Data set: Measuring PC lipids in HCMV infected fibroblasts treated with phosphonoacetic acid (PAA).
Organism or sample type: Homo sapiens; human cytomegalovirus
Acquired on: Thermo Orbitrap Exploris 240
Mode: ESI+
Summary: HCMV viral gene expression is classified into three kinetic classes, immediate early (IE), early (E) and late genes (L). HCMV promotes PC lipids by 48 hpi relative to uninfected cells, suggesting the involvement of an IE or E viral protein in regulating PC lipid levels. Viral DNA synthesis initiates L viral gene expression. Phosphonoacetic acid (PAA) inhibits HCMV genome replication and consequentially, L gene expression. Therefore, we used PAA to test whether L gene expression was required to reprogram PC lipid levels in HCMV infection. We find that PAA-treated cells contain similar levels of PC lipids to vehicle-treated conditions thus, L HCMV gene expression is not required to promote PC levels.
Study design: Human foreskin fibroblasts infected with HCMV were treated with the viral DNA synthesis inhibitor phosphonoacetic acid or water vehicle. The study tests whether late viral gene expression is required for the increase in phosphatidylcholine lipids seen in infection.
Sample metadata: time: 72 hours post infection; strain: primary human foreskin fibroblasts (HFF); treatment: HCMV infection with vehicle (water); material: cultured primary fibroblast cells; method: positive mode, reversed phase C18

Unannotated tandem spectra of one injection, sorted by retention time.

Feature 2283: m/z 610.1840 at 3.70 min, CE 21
strong (>30%): 355.070 610.183
medium (5-30%): 73.047 143.057 149.045 281.053 285.051 299.062 315.940 472.800 538.818 598.275

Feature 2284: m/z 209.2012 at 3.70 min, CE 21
strong (>30%): 209.201
medium (5-30%): 203.086
weak (<5%): 60.984 66.897 88.076 149.024

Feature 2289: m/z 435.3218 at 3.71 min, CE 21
strong (>30%): 65.152 69.463 72.521 103.688 114.144 173.991 235.915

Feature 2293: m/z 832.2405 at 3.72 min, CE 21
strong (>30%): 355.070 832.241
medium (5-30%): 203.085 221.085 239.095 251.753 281.051 299.063 359.029 415.037 429.089
weak (<5%): 297.288 324.720 372.198 570.043

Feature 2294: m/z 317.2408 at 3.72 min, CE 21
strong (>30%): 102.067 102.128 158.867 275.965

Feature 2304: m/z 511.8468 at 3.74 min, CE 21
strong (>30%): 63.984 69.014 119.079 282.282 399.455 426.013 469.553 482.198

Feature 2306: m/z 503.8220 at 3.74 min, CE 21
strong (>30%): 53.938 58.892 60.996 65.955 69.887 76.061 97.094 102.128 169.201 252.782 309.046 410.813

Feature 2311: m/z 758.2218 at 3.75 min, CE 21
strong (>30%): 299.062 758.221
medium (5-30%): 149.045 167.056 221.085 239.095 281.051 341.019 355.070 359.029 415.036 429.089 503.107
weak (<5%): 149.029 184.073 225.042 344.977 345.222

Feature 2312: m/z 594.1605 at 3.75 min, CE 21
strong (>30%): 577.133 594.159
medium (5-30%): 98.985 400.243 534.926
weak (<5%): 83.908 558.659

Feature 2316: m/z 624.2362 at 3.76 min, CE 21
strong (>30%): 221.085 239.094 295.105 324.284 364.950 369.121 410.238 455.128 460.565 490.485 524.865 624.235

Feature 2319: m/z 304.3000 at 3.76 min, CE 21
strong (>30%): 304.300
medium (5-30%): 50.797 77.226 80.632 88.118 88.189 97.715 102.762 106.289 119.701

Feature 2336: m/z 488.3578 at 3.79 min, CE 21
strong (>30%): 359.207 488.358
medium (5-30%): 51.929 54.044 56.934 59.918 76.990 412.297 471.332

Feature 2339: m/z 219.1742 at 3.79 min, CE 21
strong (>30%): 219.174
medium (5-30%): 206.132
weak (<5%): 82.053 168.845

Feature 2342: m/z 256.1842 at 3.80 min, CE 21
strong (>30%): 256.184
medium (5-30%): 194.009
weak (<5%): 88.076

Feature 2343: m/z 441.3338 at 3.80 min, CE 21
strong (>30%): 441.334
medium (5-30%): 54.892 92.126 138.822 209.147 232.829 282.128

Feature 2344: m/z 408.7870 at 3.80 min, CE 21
strong (>30%): 203.085 318.792 408.786
medium (5-30%): 64.905 158.971 179.226 208.030 212.833 232.757 249.009 290.797 308.807 336.803 363.791

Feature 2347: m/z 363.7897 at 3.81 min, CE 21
strong (>30%): 52.762 63.854 65.115 76.784 94.490 97.681 114.835 169.382 182.590 192.126 209.901 214.327 221.463 226.320 310.142

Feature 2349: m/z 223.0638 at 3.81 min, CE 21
strong (>30%): 203.085 223.064
medium (5-30%): 53.068 123.087 149.023 207.032

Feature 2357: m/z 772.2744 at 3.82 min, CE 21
strong (>30%): 190.900 546.375 580.007 681.466 772.277

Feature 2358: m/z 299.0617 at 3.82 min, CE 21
strong (>30%): 51.993 112.934 196.091 299.061

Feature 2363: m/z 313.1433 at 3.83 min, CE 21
strong (>30%): 51.050 63.940 68.100 108.956 122.001 147.890 281.051 299.062

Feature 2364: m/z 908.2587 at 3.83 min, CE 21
strong (>30%): 203.085 908.261
medium (5-30%): 216.114 249.942 273.727 274.706 338.368 587.233 607.559 717.873

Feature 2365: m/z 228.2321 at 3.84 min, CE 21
strong (>30%): 228.232
medium (5-30%): 63.934 116.009 141.863 145.014 150.190 168.174

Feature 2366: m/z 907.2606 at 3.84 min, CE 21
strong (>30%): 907.261
medium (5-30%): 117.985 184.969 197.077 356.071 442.465 679.579 740.640 748.789 765.221 793.008

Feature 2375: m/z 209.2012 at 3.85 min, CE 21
strong (>30%): 209.201
weak (<5%): 60.081 149.023

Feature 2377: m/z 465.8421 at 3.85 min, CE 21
strong (>30%): 203.086 316.797 406.790
medium (5-30%): 67.927 68.936 74.097 273.055 365.252 369.670 375.832

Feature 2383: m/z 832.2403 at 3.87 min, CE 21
strong (>30%): 355.070 832.240
medium (5-30%): 89.062 149.045 221.085 239.095 273.737 281.051 299.062 341.017 415.036 647.310 743.092
weak (<5%): 166.904 312.111 425.134 429.087 500.860

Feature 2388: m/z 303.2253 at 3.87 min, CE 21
strong (>30%): 67.095 102.128 146.079 175.005

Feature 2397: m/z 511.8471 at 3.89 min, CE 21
strong (>30%): 203.085
medium (5-30%): 80.948 94.946 96.913 115.939 171.057 187.789 262.145 304.195 360.335

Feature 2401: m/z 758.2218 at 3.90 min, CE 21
strong (>30%): 758.221
medium (5-30%): 149.045 239.095 281.051 299.062 341.018 355.069 359.028 415.037 429.088 503.107
weak (<5%): 161.878 167.055 221.085 225.043 563.561 604.759
